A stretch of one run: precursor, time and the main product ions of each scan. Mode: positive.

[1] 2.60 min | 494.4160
m/z	Abund
133.0891	4
159.1173	3
169.1205	2
189.1688	7
207.1440	2
219.1728	2
223.1630	2
235.2041	3
263.1976	2
343.2635	4
417.3911	7
423.3598	4
431.3883	9
435.2783	16
441.3724	52
459.3587	5
459.3791	36
476.3800	3
477.3947	100
494.4193	46

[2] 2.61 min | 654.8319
m/z	Abund
337.0239	5
393.0872	5
469.1178	3
525.1807	17
526.1850	3
581.2427	56
582.2471	16
637.3047	100
638.3101	53
654.8318	3

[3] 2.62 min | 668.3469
m/z	Abund
346.3058	4
525.1782	9
556.2455	4
581.2443	33
582.2424	3
637.3063	100
638.3069	3
651.3484	2
654.3306	28
659.2815	3
668.3500	19

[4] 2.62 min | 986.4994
m/z	Abund
581.2422	13
637.3066	100
654.3312	19
659.2840	2
682.3630	92
986.4963	40

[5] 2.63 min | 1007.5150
m/z	Abund
369.2979	7
370.3005	9
371.2987	3
525.1760	2
581.2416	10
637.3055	100
638.2980	3
654.3301	25
659.2873	3
724.3870	100
725.4056	4
736.2819	2
737.2863	5
945.5082	3
946.5142	4
947.5080	31
1007.5150	46

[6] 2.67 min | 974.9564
m/z	Abund
581.2437	14
637.3045	95
638.3127	9
639.2856	3
639.3195	5
640.3366	3
654.3295	21
657.3543	2
659.2850	73
660.2885	2
966.4542	3
966.4847	3
974.9596	100

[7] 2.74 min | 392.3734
m/z	Abund
88.1119	3
100.1134	7
102.1389	2
149.0236	51
150.0277	25
151.0975	6
167.0339	10
168.0343	2
271.9416	19
279.1616	3
280.1614	2
283.2768	2
293.1678	2
309.1451	3
309.1974	5
313.2746	2
333.2035	2
347.3226	2
357.2916	5
357.3063	4
375.3333	5
392.3720	100

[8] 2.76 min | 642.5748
m/z	Abund
100.1139	5
111.0903	5
119.0854	4
133.0880	5
165.1279	4
177.1123	5
245.2282	16
263.2380	26
281.2461	100
299.2595	23
317.2681	62
326.3058	9
361.2257	5
362.2359	13
415.2526	5
522.3817	22
531.2523	4
557.3451	4
561.5043	8
579.4977	9
597.4955	5
625.4967	23

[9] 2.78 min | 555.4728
m/z	Abund
59.0638	15
89.0619	1
100.1127	2
101.1111	1
133.0877	1
177.1108	1
309.1937	1
327.1913	1
328.2088	3
420.1842	2
421.1901	1
451.2036	1
493.3551	1
495.3478	1
502.4297	1
514.2818	1
519.4801	1
520.4166	1
537.4657	1
538.4274	1
553.7399	1
555.4703	100

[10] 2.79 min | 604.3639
m/z	Abund
74.0982	20
88.1160	1
100.1133	1
119.0873	2
147.1175	1
263.1347	1
323.2761	2
324.2799	2
397.1978	1
517.2901	1
531.2800	6
541.3854	1
544.3895	1
544.4117	1
546.3550	1
547.7513	1
559.2989	2
586.4807	1
604.3613	100

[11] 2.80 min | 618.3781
m/z	Abund
88.0773	21
88.1134	61
119.0858	19
133.0653	4
263.1279	8
307.1181	4
397.1997	11
411.1812	6
531.2728	100

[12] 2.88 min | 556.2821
m/z	Abund
159.0804	19
175.0161	4
231.0781	6
253.1242	3
371.2296	2
483.1903	9
539.2551	100
556.2817	12

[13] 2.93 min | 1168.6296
m/z	Abund
531.2651	3
539.2571	6
630.3818	15
638.3606	100
1168.6301	13

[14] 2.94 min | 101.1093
m/z	Abund
54.0074	4
55.0578	49
56.0606	89
59.0630	72
83.0873	6
84.0907	100

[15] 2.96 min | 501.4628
m/z	Abund
59.0641	100
88.1120	28
100.1125	61
175.1473	40
321.2146	41
369.3389	44
369.3630	65
441.3118	48
501.4665	85

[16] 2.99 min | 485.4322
m/z	Abund
55.0564	1
55.0618	1
59.0622	1
83.0878	6
100.1121	33
133.0670	2
134.0664	1
298.3022	2
323.2247	3
324.2325	5
386.2712	2
425.3020	3
468.3314	3
468.3711	1
483.8924	3
485.4291	100

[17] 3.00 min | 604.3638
m/z	Abund
59.0625	2
74.0979	20
88.1145	3
100.1102	2
100.1267	1
119.0825	1
133.0624	2
184.0768	5
235.1433	2
323.2729	1
324.2710	3
435.1456	2
435.1592	1
435.1750	2
505.2555	1
531.2679	10
544.3476	2
545.2718	6
587.3225	24
604.3597	100

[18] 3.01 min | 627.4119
m/z	Abund
165.0886	3
166.0939	2
219.1736	100
433.3661	4
433.3888	5
434.3693	12
610.3965	12
627.4128	67

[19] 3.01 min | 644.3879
m/z	Abund
100.1116	3
119.0894	2
177.1103	2
183.0405	5
229.0000	17
379.1045	4
435.1699	96
459.2835	8
531.2723	3
545.2792	50
644.3915	100

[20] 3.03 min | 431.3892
m/z	Abund
59.0642	16
88.1140	10
95.0847	8
100.1114	23
101.1199	8
102.1258	4
107.0811	4
131.0844	2
137.0911	12
149.1062	10
165.0891	100
208.1632	6
226.1789	3
228.1929	9
244.1848	11
312.2958	7
371.2263	12
413.3427	32

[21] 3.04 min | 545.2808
m/z	Abund
119.0863	2
165.0324	3
183.0408	15
229.0037	33
303.2215	3
379.1046	13
411.2076	2
435.1693	100
527.3975	2
545.2791	45

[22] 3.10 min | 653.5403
m/z	Abund
59.0623	6
100.1142	2
219.1721	5
295.2244	2
307.2435	3
308.2650	4
309.2375	1
368.3038	2
400.3067	2
401.2932	8
508.2855	2
593.3853	2
593.4255	4
593.4616	3
593.5093	4
595.4985	5
612.4979	2
618.5121	2
635.5284	4
636.3220	10
636.3903	2
653.5473	100

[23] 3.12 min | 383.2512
m/z	Abund
323.2254	100
383.2516	39

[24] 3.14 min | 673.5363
m/z	Abund
329.2432	100
367.2833	18
389.2631	5
613.5032	6
673.5358	74

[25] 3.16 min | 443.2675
m/z	Abund
309.2111	34
323.2261	100
383.2474	22
383.2795	5

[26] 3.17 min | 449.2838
m/z	Abund
59.0628	12
104.9927	8
117.0109	7
147.0182	6
243.0189	16
307.2455	3
315.2290	7
367.2834	100
389.2590	37
393.0688	6
417.1656	6
449.2852	64

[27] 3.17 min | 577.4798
m/z	Abund
109.1025	2
119.0865	2
125.0981	1
145.1028	2
277.2174	1
279.2336	2
333.2667	2
373.3415	2
389.3736	3
405.3626	2
405.3778	4
415.3663	2
419.3850	5
435.3542	2
447.3526	2
449.3648	4
477.3923	2
523.4584	4
532.2741	3
541.4606	7
559.4744	47
577.4796	100

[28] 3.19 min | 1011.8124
m/z	Abund
309.2098	3
635.4874	2
653.5001	2
667.5177	79
727.5402	11
1011.8104	100

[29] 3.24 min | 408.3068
m/z	Abund
71.0879	3
81.0204	4
100.1134	2
113.1324	3
149.0236	100
167.0340	15
178.1205	2
195.1223	4
206.1501	3
220.1679	3
221.1752	26
250.1782	30
261.1487	3
266.1731	8
279.1593	10
307.2496	5
325.1529	2
362.3027	8
367.2863	4
391.2856	64
391.3420	4
408.3098	48

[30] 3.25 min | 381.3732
m/z	Abund
59.0639	18
100.1127	13
109.1050	12
127.0919	20
135.1110	10
169.0973	11
172.9364	12
181.0637	8
196.1368	16
213.1291	9
252.1385	23
254.1641	9
260.9547	30
260.9612	14
282.1380	22
282.1815	10
321.2188	10
323.2076	21
345.3577	30
363.3565	42
364.3130	28
381.3722	100

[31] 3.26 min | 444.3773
m/z	Abund
59.0635	42
100.1121	8
133.0889	2
185.1172	2
199.1707	1
299.1574	1
310.2129	5
315.1769	2
317.1692	1
323.2221	4
324.2310	10
381.3667	5
384.2447	1
384.2542	1
399.2514	10
409.3657	1
427.2756	3
427.3053	2
427.3748	2
444.3794	100

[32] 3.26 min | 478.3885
m/z	Abund
88.0771	20
88.1133	79
149.0229	2
337.2091	2
478.3849	100

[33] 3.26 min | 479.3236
m/z	Abund
59.0627	28
88.0772	8
88.1136	26
89.0785	1
89.0825	1
89.1175	6
133.1019	1
358.9504	1
479.3275	100

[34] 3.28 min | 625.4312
m/z	Abund
59.0632	2
100.1138	1
165.0910	10
166.0943	2
431.3830	6
431.4030	1
432.3900	29
464.3349	1
521.1995	9
521.2170	5
552.4147	1
562.4915	2
565.1873	2
565.2338	3
565.2509	4
565.2869	1
565.3541	10
589.3909	3
590.5291	1
607.4913	5
608.4365	3
625.4346	100

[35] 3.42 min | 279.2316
m/z	Abund
54.9899	3
81.0723	3
88.1124	6
95.0871	3
98.9754	100
121.0288	4
149.0226	89
150.0699	3
154.0748	3
158.9957	55
159.0317	76
173.0517	5
177.0435	4
183.0350	5
196.1100	2
201.0460	61
205.0856	9
219.0184	6
219.0528	20
219.0899	23
237.1124	4
279.2320	19

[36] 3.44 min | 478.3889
m/z	Abund
88.0762	13
88.1127	84
478.3818	100

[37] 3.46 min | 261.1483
m/z	Abund
88.0838	4
98.9770	100
99.9765	24
99.9861	10
100.0190	4
101.9508	8
107.0843	8
139.0026	2
140.0002	39
141.0058	26
141.0373	7
142.0855	5
158.9964	34
159.0335	31
159.9991	26
160.0318	39
177.0786	20
200.0628	11
201.0195	6
201.0655	14
219.1182	9
244.1383	25

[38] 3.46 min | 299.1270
m/z	Abund
57.0713	6
59.0701	5
91.0585	3
95.0860	3
96.9510	11
127.0824	6
130.9378	100
153.0131	16
154.0931	6
156.0889	10
156.1011	12
186.9978	99
196.9124	12
212.1459	13
226.1561	2
239.0368	10
239.1470	3
243.0653	46
256.9608	3
281.0398	6
281.2493	8
299.1248	75

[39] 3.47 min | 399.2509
m/z	Abund
57.0734	3
59.0601	2
83.0848	2
88.1116	2
98.9812	4
100.1156	3
101.0993	1
143.0073	5
169.1001	1
173.0970	4
175.1139	1
180.9821	5
199.0727	20
243.0908	3
256.9679	7
277.0001	2
299.1603	33
312.1818	3
338.9682	40
381.3221	7
382.3679	11
399.2477	100

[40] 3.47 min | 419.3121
m/z	Abund
85.1030	18
119.0866	5
127.0911	20
127.1484	10
131.0751	5
149.0226	100
192.0420	6
275.1523	43
336.1512	16

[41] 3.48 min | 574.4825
m/z	Abund
100.1102	3
123.1169	2
173.1332	3
187.1431	2
195.1297	3
223.1708	2
277.2115	11
277.2339	2
279.2305	11
285.2234	3
291.2267	2
305.2507	3
437.3470	3
473.3589	8
485.4127	2
487.3644	3
521.4373	6
539.4363	10
556.4351	3
556.4676	2
557.4548	66
574.4739	100

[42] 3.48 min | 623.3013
m/z	Abund
59.0608	8
59.0672	2
100.1135	6
279.2286	6
563.2502	4
563.3860	12
563.4160	2
578.4941	6
623.3038	100

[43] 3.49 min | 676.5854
m/z	Abund
100.1131	18
279.2293	3
286.3072	7
435.3614	1
557.1803	1
559.4664	3
577.4670	3
598.4078	1
616.1730	26
616.4152	6
616.4593	2
676.5860	100

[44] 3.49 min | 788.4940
m/z	Abund
59.0616	2
184.0733	35
664.7443	1
726.4359	4
726.7840	7
728.3696	1
770.5259	8
788.4970	100

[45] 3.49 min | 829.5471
m/z	Abund
100.1152	4
184.0691	4
646.4945	3
730.4318	3
770.4868	2
811.5311	5
829.5458	100

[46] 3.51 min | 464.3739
m/z	Abund
74.0978	28
88.1107	3
100.1122	4
127.0766	3
137.0984	2
165.0902	100
167.0640	3
205.1164	4
223.0611	4
324.9808	6
341.0204	11
365.2232	2
404.3602	3
429.0830	23
429.3721	60
431.1178	2
446.3720	2
447.0989	10
464.3788	64

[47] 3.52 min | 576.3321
m/z	Abund
119.0846	23
133.0668	6
186.1628	2
235.1504	5
243.0986	4
263.1267	4
277.2139	2
279.2341	6
307.1145	5
397.2002	16
411.1834	7
453.3786	2
475.3884	2
477.3538	2
516.2964	2
531.2736	83
541.4514	7
541.4720	3
558.4572	3
559.4468	3
559.4725	23
576.3349	100

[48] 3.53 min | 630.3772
m/z	Abund
100.1120	13
119.0848	6
133.0637	2
243.1048	1
263.1264	1
307.1196	1
397.2015	5
411.1825	1
531.2739	39
630.3778	100

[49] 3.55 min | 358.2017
m/z	Abund
88.1122	3
91.0541	2
98.9782	3
100.1116	4
149.0256	3
152.0600	5
165.0710	2
229.0411	4
256.9658	26
298.3105	5
313.1417	5
339.9655	2
341.0942	100
358.2016	13

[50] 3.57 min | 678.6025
m/z	Abund
55.0582	1
83.0838	1
100.1126	19
101.1131	1
184.0731	4
277.2227	1
414.2960	1
415.3194	1
561.4737	2
573.4647	1
579.3695	1
579.4920	2
580.5305	2
617.1768	4
617.4346	1
618.1718	4
618.1935	2
618.3773	2
618.4088	3
618.4492	7
661.3760	2
678.5991	100

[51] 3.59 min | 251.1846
m/z	Abund
113.9579	4
121.0344	9
121.1043	4
124.0899	6
143.0849	8
149.0238	100
149.0557	6
149.0670	4
167.0434	11
167.1337	7
168.1525	4
177.0556	23
209.1035	18
209.1453	2
233.1284	3
234.1521	5
251.1883	45

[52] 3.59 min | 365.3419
m/z	Abund
59.0599	3
67.0554	13
81.0671	6
84.0820	10
88.1183	2
109.1028	64
123.1151	6
127.0816	3
156.9612	7
197.1322	4
199.0183	6
221.1001	8
264.1270	6
264.1529	6
266.1453	13
281.1982	11
282.1493	15
305.2012	17
323.2084	20
347.3299	11
348.2533	7
365.3439	100

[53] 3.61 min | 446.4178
m/z	Abund
100.1113	3
109.1018	3
164.0834	3
165.0913	10
205.1191	4
365.3455	9
383.3547	9
401.3462	7
428.3649	100
429.2878	2

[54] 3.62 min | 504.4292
m/z	Abund
59.0638	4
88.0760	3
100.1160	2
133.0645	3
164.0841	4
165.0898	6
324.2260	2
337.2141	3
421.2087	2
428.3647	100
446.3757	51
487.2767	2
504.4271	52

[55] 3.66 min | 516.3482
m/z	Abund
100.1115	30
101.1051	1
283.2704	3
337.2464	3
355.2907	7
396.2873	2
417.2247	5
456.0448	6
457.2814	15
481.3768	6
516.3454	100

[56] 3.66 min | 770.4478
m/z	Abund
100.1135	3
105.0686	1
184.0753	6
395.2091	1
431.2259	3
549.2659	1
671.3133	3
671.3519	11
752.5085	1
770.4449	100

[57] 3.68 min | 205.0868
m/z	Abund
85.0004	21
103.0044	23
118.0844	8
145.0494	100
145.0889	36
162.1245	10
170.1226	30
170.9659	20
186.9879	10

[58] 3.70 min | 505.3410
m/z	Abund
59.0618	21
88.1130	1
97.0642	1
111.0952	3
133.0680	9
133.0838	1
145.1050	1
187.1506	5
188.1459	4
337.2119	4
338.2065	3
385.0095	7
406.2478	2
422.2186	4
445.2930	1
447.3639	11
447.3788	7
487.4015	1
488.2977	2
505.3419	100

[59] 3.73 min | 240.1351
m/z	Abund
84.0862	5
85.0406	30
127.0866	51
129.0987	2
138.0648	2
138.9658	3
139.0522	2
139.0901	3
149.0269	2
153.1038	4
156.0438	3
156.0772	2
170.0909	3
171.0886	2
180.9760	5
181.0950	3
195.1214	4
198.0960	8
198.1270	9
198.1580	4
223.1156	2
240.1356	100

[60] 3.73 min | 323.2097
m/z	Abund
84.0820	13
98.9761	27
104.9944	19
127.0860	24
138.0323	16
155.0816	20
158.9662	11
159.0348	29
180.0821	19
219.1282	13
224.0928	16
239.1607	23
240.1337	13
240.1557	29
240.1775	46
240.9319	11
262.9825	100
263.0194	15
264.1330	23
281.2049	12
295.2108	31
323.2081	68

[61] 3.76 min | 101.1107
m/z	Abund
54.0449	1
55.0573	16
56.0605	27
59.0632	33
60.0474	3
83.0879	2
84.0901	30
101.1111	100

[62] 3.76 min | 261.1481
m/z	Abund
88.0750	7
88.0816	5
98.9765	100
99.0121	9
99.0493	5
99.9798	42
140.0024	51
141.0040	14
141.0484	24
157.0193	23
158.9932	21
159.0286	39
160.0034	10
160.0400	21
201.0326	14
201.0569	17
219.1231	5
226.1855	3

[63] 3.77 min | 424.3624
m/z	Abund
88.0785	15
88.1137	15
89.0614	8
100.1129	20
133.0850	15
133.0925	5
180.1712	9
208.1651	25
239.1528	63
240.1287	9
258.0034	9
266.1469	7
283.1884	7
308.2636	5
323.2339	8
324.3196	5
325.1602	16
325.2820	100
337.2281	20
389.3707	12
407.2838	18
407.3394	28

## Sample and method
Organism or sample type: Homo sapiens
Sample: clinical group: scleroderma, high risk, borderline pulmonary pressures; material: plasma; treatment: peak exercise; method: reversed-phase LC-MS, positive mode, QTOF
Data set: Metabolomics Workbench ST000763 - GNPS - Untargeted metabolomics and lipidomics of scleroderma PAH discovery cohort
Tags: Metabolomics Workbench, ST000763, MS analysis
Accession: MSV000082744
